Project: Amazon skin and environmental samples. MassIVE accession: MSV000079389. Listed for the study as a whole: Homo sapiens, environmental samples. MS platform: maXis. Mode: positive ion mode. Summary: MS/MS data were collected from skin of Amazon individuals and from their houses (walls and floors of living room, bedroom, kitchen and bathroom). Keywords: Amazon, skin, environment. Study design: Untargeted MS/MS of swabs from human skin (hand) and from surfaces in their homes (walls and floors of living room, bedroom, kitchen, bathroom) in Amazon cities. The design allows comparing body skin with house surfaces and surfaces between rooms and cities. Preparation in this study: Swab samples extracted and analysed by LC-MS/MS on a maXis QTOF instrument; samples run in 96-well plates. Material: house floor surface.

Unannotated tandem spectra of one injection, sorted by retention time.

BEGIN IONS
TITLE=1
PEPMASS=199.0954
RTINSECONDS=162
95.053 18
108.085 19
121.104 29
123.045 24
123.079 24
137.096 18
145.098 19
152.082 18
153.090 18
155.046 26
155.068 20
158.121 37
163.077 43
163.118 20
169.997 30
175.943 24
177.031 31
178.077 18
179.044 22
181.088 27
197.073 19
199.094 100
END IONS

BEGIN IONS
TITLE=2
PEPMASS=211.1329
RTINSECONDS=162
99.048 31
99.093 26
106.034 26
123.078 26
125.097 35
129.059 29
134.103 52
135.078 45
135.123 29
138.090 37
153.089 38
153.128 44
165.093 27
169.128 26
175.155 27
177.020 26
177.097 27
192.095 30
193.127 46
195.103 37
195.150 31
211.135 100
END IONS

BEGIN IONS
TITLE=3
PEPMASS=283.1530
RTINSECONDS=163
85.067 13
99.043 9
125.094 9
127.110 12
141.089 15
151.071 10
157.022 12
167.098 9
183.078 10
193.120 9
194.085 11
195.099 10
205.073 10
205.130 10
210.100 9
213.067 9
224.132 9
262.091 11
265.110 10
265.143 31
279.060 9
283.151 100
END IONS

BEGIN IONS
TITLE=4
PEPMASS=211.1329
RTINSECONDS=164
84.955 21
93.071 21
108.056 21
121.096 22
123.086 30
133.102 50
136.116 29
139.030 25
151.035 21
153.092 50
175.074 25
178.058 23
180.120 28
181.077 21
189.093 22
193.053 23
193.085 29
193.131 21
194.117 21
195.058 30
195.108 21
211.135 100
END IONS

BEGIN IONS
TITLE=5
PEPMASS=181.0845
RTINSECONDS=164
93.071 27
95.050 48
103.075 29
121.099 31
123.075 48
137.038 40
137.094 26
137.129 30
139.965 27
151.972 27
155.080 25
156.140 40
157.945 25
158.976 26
159.074 29
159.967 34
163.073 30
164.067 26
164.116 27
165.086 29
171.036 26
181.085 100
END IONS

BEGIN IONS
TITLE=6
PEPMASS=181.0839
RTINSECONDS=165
91.053 20
95.052 21
97.013 33
97.068 26
97.969 19
100.046 20
100.111 22
105.066 21
116.981 20
117.067 22
123.080 23
125.058 42
136.079 26
141.058 26
145.101 34
149.045 27
153.096 20
156.136 26
162.039 19
165.088 53
170.047 22
181.086 100
END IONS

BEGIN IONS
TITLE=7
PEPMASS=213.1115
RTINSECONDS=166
95.047 32
101.058 35
107.052 79
107.085 36
117.069 35
135.083 49
137.095 38
149.097 38
151.047 34
151.113 36
155.076 43
163.054 50
166.057 41
167.074 75
170.078 33
170.127 38
176.085 39
184.080 39
195.102 97
197.116 60
201.096 36
213.110 100
END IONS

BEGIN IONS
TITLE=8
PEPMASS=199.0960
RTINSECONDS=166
95.049 51
97.070 46
107.085 65
111.081 49
113.094 42
124.052 45
131.063 45
135.080 75
137.025 51
138.059 44
140.983 41
144.054 61
165.089 73
167.035 45
179.076 42
180.106 70
181.084 100
181.114 45
182.121 41
186.038 45
187.045 49
199.093 86
END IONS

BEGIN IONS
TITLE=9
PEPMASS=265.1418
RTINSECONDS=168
97.103 21
123.079 20
139.082 30
141.087 24
161.059 21
178.141 25
184.107 26
185.061 28
187.109 47
191.105 30
193.078 24
205.091 21
207.109 21
213.021 20
215.010 23
219.051 23
223.088 23
234.117 26
241.068 24
248.137 27
249.108 22
265.140 100
END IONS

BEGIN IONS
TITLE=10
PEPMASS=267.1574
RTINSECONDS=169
111.084 13
125.057 15
127.075 11
131.084 7
141.090 8
143.101 9
151.110 6
153.101 7
172.017 8
175.118 7
191.108 8
194.068 7
209.075 8
209.114 11
210.123 7
231.138 14
237.150 7
249.113 24
249.144 13
251.169 8
251.196 7
267.157 100
END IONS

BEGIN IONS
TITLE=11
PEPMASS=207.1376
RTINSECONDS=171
95.051 47
98.065 39
109.063 39
117.033 39
121.100 53
126.046 48
147.119 39
149.099 51
151.074 64
161.054 49
161.104 40
164.108 59
165.126 45
166.077 40
169.055 43
177.049 60
184.990 46
188.077 48
188.123 45
194.061 53
195.063 42
207.140 100
END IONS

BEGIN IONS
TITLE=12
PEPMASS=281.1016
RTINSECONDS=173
95.087 31
127.038 36
145.062 22
149.025 38
151.103 23
158.996 31
163.075 22
169.049 25
201.129 24
205.091 37
220.056 23
221.084 32
232.068 26
235.067 23
250.081 22
259.061 32
263.089 31
263.127 35
265.143 71
268.072 23
269.079 24
281.104 100
END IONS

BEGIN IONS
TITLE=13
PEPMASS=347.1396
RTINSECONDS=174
153.055 12
154.060 9
183.082 8
185.081 100
186.084 14
187.085 6
207.078 7
208.087 6
210.072 10
211.075 63
221.137 5
223.082 5
225.090 13
233.097 6
251.106 10
253.083 18
265.123 6
266.116 5
275.106 15
293.118 13
311.125 23
312.128 7
END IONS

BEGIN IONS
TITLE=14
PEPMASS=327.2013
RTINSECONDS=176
89.059 89
95.083 37
107.049 46
111.088 51
121.037 39
133.087 53
145.053 46
149.099 70
169.065 37
173.121 39
175.040 58
191.110 58
205.134 38
219.104 42
229.121 36
293.142 41
297.142 36
308.155 53
309.134 44
311.132 49
325.134 45
325.162 100
END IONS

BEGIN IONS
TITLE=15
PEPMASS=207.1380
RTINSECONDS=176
97.099 26
107.083 33
110.045 26
119.089 24
121.102 27
123.082 24
125.026 25
133.100 35
143.105 23
147.114 26
149.095 37
163.012 23
163.150 24
165.134 28
165.993 24
169.094 29
177.068 26
185.031 25
189.022 24
191.069 28
196.089 27
207.136 100
END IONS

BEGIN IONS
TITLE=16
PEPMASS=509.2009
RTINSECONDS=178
95.090 24
211.075 68
212.081 24
215.048 22
225.114 28
226.101 22
239.089 29
249.110 35
250.101 31
251.125 100
252.126 62
265.145 27
267.158 62
269.136 25
281.136 68
283.148 28
311.123 34
321.138 27
323.144 30
325.158 29
347.153 23
348.143 29
END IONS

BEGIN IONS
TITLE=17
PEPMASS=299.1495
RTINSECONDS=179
95.081 63
99.041 70
109.063 47
133.067 47
139.114 47
173.064 49
179.042 49
187.113 47
203.071 100
205.124 48
209.156 59
210.086 51
223.094 51
237.157 80
250.148 53
251.098 54
255.042 55
257.250 54
281.171 67
283.148 79
283.199 57
297.162 65
END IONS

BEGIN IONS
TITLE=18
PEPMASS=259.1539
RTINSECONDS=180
99.043 69
101.062 75
107.085 67
113.096 39
125.095 86
132.957 39
137.103 39
143.107 76
146.044 40
164.123 43
184.050 39
198.145 45
207.136 43
209.104 45
212.104 39
223.096 48
223.132 78
225.149 52
242.126 47
242.177 100
243.134 44
259.150 82
END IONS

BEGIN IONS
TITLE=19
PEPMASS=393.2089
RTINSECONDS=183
137.059 2
140.068 2
140.111 2
149.023 3
161.059 2
184.077 2
187.097 2
187.116 2
189.090 4
193.049 2
209.078 15
219.095 3
224.091 2
230.103 2
233.117 2
249.108 3
250.116 2
267.086 2
278.162 3
375.157 3
377.326 3
393.209 100
END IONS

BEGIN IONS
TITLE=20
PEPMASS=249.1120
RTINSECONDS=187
121.109 5
138.111 6
141.091 5
145.101 7
157.062 5
164.070 5
164.113 7
167.107 13
170.072 9
176.030 5
189.091 8
189.148 6
190.065 6
190.129 6
195.101 6
203.071 9
213.112 10
225.047 5
226.095 6
231.120 12
236.823 6
249.110 100
END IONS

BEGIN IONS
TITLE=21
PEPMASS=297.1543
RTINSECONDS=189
95.050 18
96.046 14
107.048 21
121.062 15
131.049 23
132.053 14
133.065 18
137.061 14
149.057 15
151.073 15
157.070 13
173.096 15
177.091 28
181.085 13
182.069 14
199.075 28
211.074 41
233.149 17
237.088 34
263.173 21
279.139 100
279.187 14
END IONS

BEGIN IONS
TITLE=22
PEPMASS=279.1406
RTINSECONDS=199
93.072 14
107.051 15
109.108 13
147.079 14
149.023 100
161.096 20
167.094 12
174.068 12
180.098 13
187.119 13
192.140 16
205.073 14
211.074 14
216.137 12
225.091 12
226.888 16
235.143 14
243.167 22
245.140 21
263.138 17
264.229 12
279.140 68
END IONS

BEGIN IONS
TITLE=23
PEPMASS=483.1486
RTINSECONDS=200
127.039 5
143.112 4
171.062 5
181.049 100
182.053 26
184.072 8
199.062 19
207.067 5
231.063 14
241.136 5
265.140 11
267.083 5
267.157 11
283.081 5
301.100 4
325.091 5
326.096 6
343.099 18
344.100 5
465.160 4
467.227 5
481.250 4
END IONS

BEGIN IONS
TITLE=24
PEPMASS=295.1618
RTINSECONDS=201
89.058 22
95.083 17
114.094 20
121.038 24
121.065 26
133.064 15
134.057 15
139.049 38
155.098 23
169.051 18
177.110 14
222.125 14
237.094 21
251.098 17
261.107 14
273.105 16
277.127 15
277.149 19
277.181 16
279.138 19
293.128 16
295.164 100
END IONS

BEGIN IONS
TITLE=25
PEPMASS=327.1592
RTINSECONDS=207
95.047 54
109.064 61
123.081 55
125.096 56
127.113 56
133.063 63
137.059 76
137.096 56
149.098 55
153.090 61
163.074 100
177.129 72
233.127 69
237.099 56
291.200 81
307.157 51
307.187 62
309.202 77
311.131 94
325.164 61
325.195 75
327.163 81
END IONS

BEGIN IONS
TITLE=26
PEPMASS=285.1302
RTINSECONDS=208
95.087 7
99.084 8
115.080 7
133.101 7
145.103 13
149.102 9
151.072 7
178.057 7
183.103 7
187.106 8
191.105 9
208.148 6
209.153 7
212.116 7
230.082 8
238.164 8
247.143 6
249.148 8
267.160 8
269.136 8
283.154 8
285.131 100
END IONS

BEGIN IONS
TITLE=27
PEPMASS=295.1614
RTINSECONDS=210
101.096 39
107.084 43
109.061 34
114.089 44
119.083 33
121.039 41
123.080 40
139.052 72
153.089 51
155.107 54
156.142 45
173.101 39
191.146 36
201.125 41
208.085 49
212.142 32
277.116 35
277.151 39
277.209 46
279.141 100
293.132 50
293.180 32
END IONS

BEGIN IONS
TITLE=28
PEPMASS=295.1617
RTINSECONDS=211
93.069 8
101.095 16
109.063 7
111.078 12
114.092 8
121.039 7
125.097 8
135.120 9
139.050 20
156.072 7
167.064 7
177.068 7
211.077 8
211.131 7
230.105 7
231.133 7
237.089 13
241.162 8
277.155 17
278.170 10
279.138 16
295.163 100
END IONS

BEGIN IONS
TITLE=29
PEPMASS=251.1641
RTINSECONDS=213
87.036 30
93.066 31
95.088 28
101.058 27
105.070 29
125.096 34
133.098 69
138.058 28
151.116 48
169.082 37
169.119 62
175.112 42
177.126 35
181.122 27
187.151 48
193.123 36
195.099 29
211.092 32
233.115 42
233.154 48
235.130 37
251.166 100
END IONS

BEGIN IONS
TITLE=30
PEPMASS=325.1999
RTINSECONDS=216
97.065 10
109.065 16
121.063 13
123.044 12
123.077 12
125.093 12
137.059 13
141.085 12
144.111 12
151.115 19
155.107 15
205.120 10
207.137 23
243.039 12
289.182 15
291.194 17
306.136 11
307.194 13
309.204 12
323.147 12
323.184 25
325.198 100
END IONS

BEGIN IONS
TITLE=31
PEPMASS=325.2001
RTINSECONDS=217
99.042 19
105.066 14
117.093 12
123.079 20
161.094 15
165.127 12
171.101 14
181.124 15
189.128 11
205.122 17
207.140 14
224.135 11
273.183 13
289.141 13
291.191 23
306.203 13
307.133 13
307.192 18
309.213 24
323.152 14
323.186 17
325.198 100
END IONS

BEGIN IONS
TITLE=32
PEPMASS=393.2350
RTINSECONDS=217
89.060 16
125.098 18
133.091 16
150.034 12
153.061 13
167.064 15
178.120 13
180.112 20
188.064 23
205.131 100
211.092 18
232.125 13
259.128 12
262.155 24
266.162 13
276.123 20
371.109 12
373.245 12
377.165 12
380.117 14
384.237 13
391.205 15
END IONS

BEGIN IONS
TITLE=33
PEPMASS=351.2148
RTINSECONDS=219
99.043 22
119.089 14
149.098 24
156.077 16
161.094 15
167.107 19
173.098 18
195.098 16
210.081 15
213.113 14
223.084 19
287.156 21
293.171 28
297.183 15
331.181 16
332.181 17
333.171 22
333.209 14
334.235 15
335.271 15
349.201 31
351.212 100
END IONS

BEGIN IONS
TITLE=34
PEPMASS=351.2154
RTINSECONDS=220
99.044 11
109.069 12
121.039 10
134.095 8
135.079 11
141.087 11
143.106 8
150.049 8
181.122 9
195.121 13
239.076 8
264.200 11
289.138 9
293.135 11
293.176 10
333.199 14
333.303 10
335.197 12
335.221 16
349.162 12
349.200 10
351.214 100
END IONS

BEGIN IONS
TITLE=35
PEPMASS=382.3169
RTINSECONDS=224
99.046 4
105.070 2
129.059 3
133.074 2
139.073 3
145.096 2
156.137 20
157.143 6
183.149 100
184.153 11
199.130 12
200.131 4
200.175 3
202.123 2
207.135 3
212.094 2
221.154 7
249.183 2
293.197 5
293.694 3
345.198 2
367.225 2
END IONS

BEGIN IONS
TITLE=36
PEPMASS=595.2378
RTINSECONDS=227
111.047 21
139.039 18
151.038 97
165.088 18
169.050 20
177.089 21
184.074 31
193.088 21
247.128 22
265.147 100
295.087 19
295.149 24
309.169 30
313.090 44
314.092 17
335.180 32
347.146 20
349.192 20
351.176 28
367.198 35
468.159 16
593.310 19
END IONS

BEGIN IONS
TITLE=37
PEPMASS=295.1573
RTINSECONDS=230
109.064 16
114.090 17
115.040 14
121.037 16
125.057 15
131.086 16
145.103 14
149.094 20
161.099 14
167.146 21
175.150 16
191.105 21
201.084 16
211.075 19
211.131 14
215.144 14
217.119 14
237.089 14
277.155 49
279.140 38
293.209 19
295.154 100
END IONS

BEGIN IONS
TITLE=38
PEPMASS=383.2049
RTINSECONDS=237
95.083 36
99.044 37
123.078 36
167.067 34
168.072 31
181.090 35
183.148 39
189.127 51
193.081 31
205.120 29
221.113 29
229.074 29
230.158 33
265.105 30
265.140 31
283.149 31
363.203 36
365.228 38
367.203 34
381.192 100
381.220 83
383.202 82
END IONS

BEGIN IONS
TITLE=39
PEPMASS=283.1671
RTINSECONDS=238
99.043 5
99.096 4
107.049 100
108.052 8
121.066 4
123.081 5
125.096 5
127.076 4
133.066 7
147.079 10
155.120 7
165.094 5
167.107 4
189.128 15
190.131 4
207.145 4
222.151 4
265.144 6
267.158 4
267.192 4
281.162 4
283.169 41
END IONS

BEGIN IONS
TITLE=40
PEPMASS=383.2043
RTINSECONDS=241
99.043 35
109.061 22
121.100 27
123.042 39
127.111 22
133.101 21
153.090 28
164.111 22
181.125 24
191.146 33
207.098 34
207.133 23
211.143 33
223.094 21
225.106 26
289.180 23
323.177 21
351.217 21
365.206 34
381.191 48
381.222 60
383.204 100
END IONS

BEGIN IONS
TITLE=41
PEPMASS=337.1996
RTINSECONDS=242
93.070 14
107.083 19
109.105 12
113.103 12
155.104 12
175.066 11
183.119 12
209.119 12
225.131 12
234.156 13
271.036 11
277.131 13
278.195 12
307.114 12
317.127 15
319.186 13
319.232 16
321.171 21
335.141 12
335.183 34
335.220 12
337.200 100
END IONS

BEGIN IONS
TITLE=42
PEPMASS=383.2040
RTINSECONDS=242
93.071 45
123.044 49
125.096 44
133.100 42
143.108 38
167.068 42
183.101 35
207.064 33
213.106 34
215.153 37
217.044 33
233.078 40
269.177 33
273.139 43
349.233 34
351.214 37
365.190 39
367.208 37
381.188 84
381.222 87
381.288 38
383.206 100
END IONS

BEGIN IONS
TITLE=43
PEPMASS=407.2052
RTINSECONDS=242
135.076 8
141.091 13
147.118 9
151.076 10
156.107 8
187.110 11
191.098 10
195.101 10
197.115 8
211.165 12
233.111 8
233.131 8
251.124 19
263.162 9
337.212 8
371.208 8
391.212 11
391.251 9
395.735 8
405.191 16
405.224 13
407.202 100
END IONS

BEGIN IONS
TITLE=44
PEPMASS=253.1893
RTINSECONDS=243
80.046 30
107.087 36
109.069 34
111.082 30
113.061 48
116.070 42
123.080 55
134.095 32
155.105 36
159.117 35
160.034 31
172.099 39
179.035 33
193.131 39
194.131 34
195.103 33
199.038 40
199.110 33
234.152 49
235.139 53
235.170 45
253.189 100
END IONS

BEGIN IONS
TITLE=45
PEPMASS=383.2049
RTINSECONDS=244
85.065 37
99.043 36
123.041 39
137.062 25
154.080 21
159.112 23
175.131 30
183.150 27
189.168 23
205.128 31
211.167 22
221.160 57
265.148 27
267.156 21
291.160 24
328.204 23
347.229 22
363.209 37
364.209 26
367.256 34
381.202 48
383.200 100
END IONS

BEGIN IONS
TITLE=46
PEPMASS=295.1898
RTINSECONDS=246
95.084 36
99.081 77
105.069 35
107.087 38
121.101 34
123.075 44
145.100 32
151.115 42
155.104 45
159.084 33
166.132 34
173.095 41
193.122 32
201.164 45
209.117 40
243.174 33
259.202 32
261.151 36
277.177 50
279.157 38
279.201 56
295.186 100
END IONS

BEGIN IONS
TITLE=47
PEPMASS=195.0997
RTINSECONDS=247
79.053 8
93.069 16
123.084 10
131.084 7
135.090 8
139.115 8
142.047 10
148.124 9
151.110 7
155.051 10
156.072 8
159.117 8
163.041 10
171.031 8
177.090 8
178.125 7
179.142 7
185.007 7
185.058 8
185.104 9
193.047 7
195.099 100
END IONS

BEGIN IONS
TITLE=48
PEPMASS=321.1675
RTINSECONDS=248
121.065 18
121.101 25
123.082 16
133.097 20
158.058 20
164.103 21
177.128 16
183.107 17
211.127 17
231.106 17
232.056 20
235.134 17
236.117 17
241.101 17
243.130 17
261.101 16
263.120 17
277.108 20
279.197 24
319.156 17
319.188 23
321.166 100
END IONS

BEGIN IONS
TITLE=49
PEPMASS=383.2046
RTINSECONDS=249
83.046 23
83.084 22
99.044 53
123.040 28
137.096 31
165.090 24
173.099 21
183.147 33
191.112 24
193.130 22
197.119 30
209.117 23
209.142 23
223.092 26
243.173 26
290.250 20
351.214 23
365.207 35
367.243 29
381.187 100
381.223 36
383.202 38
END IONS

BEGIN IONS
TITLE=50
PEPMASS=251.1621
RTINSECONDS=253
97.030 6
97.064 10
99.044 6
123.082 6
125.099 6
137.061 6
137.094 8
139.115 7
147.119 7
155.106 6
165.131 7
170.062 5
171.085 6
179.066 6
193.161 6
201.110 6
207.175 7
209.117 6
223.137 8
234.158 6
235.170 9
251.162 100
END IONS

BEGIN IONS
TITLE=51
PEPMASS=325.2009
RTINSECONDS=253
81.038 39
97.064 39
99.047 72
109.067 47
159.115 51
161.129 38
162.105 42
163.115 62
165.091 48
175.104 45
193.116 36
193.161 41
209.153 52
223.137 44
236.163 38
281.217 37
289.176 48
307.193 72
308.244 51
309.172 38
309.206 75
323.187 100
END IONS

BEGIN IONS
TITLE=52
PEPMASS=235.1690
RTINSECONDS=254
93.068 39
95.086 40
107.082 38
117.070 40
121.102 61
125.091 42
126.111 49
135.086 38
142.121 100
145.052 51
147.116 42
153.123 42
159.079 39
165.135 42
176.983 37
189.164 71
193.075 45
195.100 68
197.104 52
217.205 40
219.140 38
235.173 69
END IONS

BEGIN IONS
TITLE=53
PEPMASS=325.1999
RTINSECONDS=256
83.049 61
86.067 52
99.043 74
99.079 72
111.079 65
123.082 100
125.092 63
127.072 58
151.074 77
151.111 55
155.105 61
159.115 69
179.108 60
197.123 61
213.127 63
273.181 52
285.272 50
289.175 76
307.159 77
309.209 67
323.178 61
325.197 63
END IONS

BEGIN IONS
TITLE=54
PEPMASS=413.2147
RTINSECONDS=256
99.046 15
107.086 12
123.083 14
125.059 13
133.100 19
155.109 22
161.094 17
163.110 12
165.090 13
167.073 17
223.134 13
225.112 15
235.130 12
357.209 15
361.231 21
376.221 13
376.266 13
379.206 13
395.200 19
397.221 19
411.238 12
413.215 100
END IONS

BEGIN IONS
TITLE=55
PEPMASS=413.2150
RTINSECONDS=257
95.049 7
107.087 9
109.098 9
139.078 8
143.104 8
151.110 8
153.089 9
155.109 8
167.102 9
171.099 17
195.130 7
209.114 11
209.153 8
290.168 8
340.241 7
377.225 12
378.233 10
395.249 7
396.240 8
398.239 8
411.207 15
413.215 100
END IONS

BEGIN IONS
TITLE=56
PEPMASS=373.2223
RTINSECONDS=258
95.087 44
125.104 26
127.070 26
153.089 31
167.070 24
189.126 29
191.103 25
193.161 33
200.096 22
205.133 23
225.158 21
227.131 21
242.123 22
245.142 27
291.197 24
295.193 21
312.211 22
332.207 25
339.180 21
354.223 35
355.205 36
373.223 100
END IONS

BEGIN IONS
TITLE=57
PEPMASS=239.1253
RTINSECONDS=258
86.071 37
95.050 29
106.041 29
109.096 43
110.975 25
115.075 27
117.042 25
125.097 24
127.041 30
136.046 29
141.091 24
163.110 43
175.068 26
191.108 27
193.081 27
194.104 27
194.154 35
200.091 27
203.184 24
222.145 35
228.121 30
239.128 100
END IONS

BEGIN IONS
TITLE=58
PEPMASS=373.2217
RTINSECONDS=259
99.042 63
109.067 63
121.100 46
123.084 100
147.081 48
147.115 45
182.124 52
183.137 60
198.135 55
229.094 53
230.161 48
249.181 45
256.123 53
258.128 47
263.167 53
291.197 53
293.173 72
336.195 51
339.185 59
355.208 55
355.224 50
373.219 66
END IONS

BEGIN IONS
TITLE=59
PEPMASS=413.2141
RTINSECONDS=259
93.071 15
109.098 15
127.112 15
143.106 28
149.092 14
152.082 14
153.087 24
165.129 15
193.130 21
221.154 16
227.128 22
243.143 18
251.166 21
263.127 16
311.225 14
359.218 14
379.243 19
393.222 16
396.248 16
397.229 15
411.193 18
413.213 100
END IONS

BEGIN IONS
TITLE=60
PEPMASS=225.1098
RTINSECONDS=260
99.044 34
99.080 35
121.101 32
123.081 30
125.095 31
127.108 33
131.089 61
141.124 30
143.110 39
151.044 31
165.090 33
180.131 31
188.080 33
191.138 32
195.094 41
204.083 35
206.088 30
207.136 49
208.134 68
209.150 59
217.120 38
225.111 100
END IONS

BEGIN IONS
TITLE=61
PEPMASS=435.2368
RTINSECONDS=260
107.046 8
125.095 9
155.107 8
199.151 8
205.136 8
213.116 9
217.144 12
225.108 9
225.128 9
227.131 9
229.121 8
245.140 10
247.135 8
251.159 11
275.146 8
333.160 8
377.224 13
417.245 14
420.273 8
433.219 27
433.258 18
435.236 100
END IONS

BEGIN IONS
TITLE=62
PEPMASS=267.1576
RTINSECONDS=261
105.068 8
125.099 15
139.112 9
147.120 8
163.068 8
165.131 10
167.107 8
185.126 12
192.093 8
200.093 8
206.148 11
207.137 8
209.118 13
219.084 9
233.154 11
249.107 9
249.147 11
249.180 10
250.193 8
251.161 10
264.103 8
267.155 100
END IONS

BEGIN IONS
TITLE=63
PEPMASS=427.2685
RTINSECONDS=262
99.043 51
109.062 44
109.101 42
123.041 32
143.108 31
147.117 34
171.044 30
173.143 35
219.140 35
223.103 33
223.127 37
231.140 40
245.136 38
325.135 31
369.196 38
373.213 29
393.256 46
409.260 31
410.260 31
411.238 35
425.257 34
427.266 100
END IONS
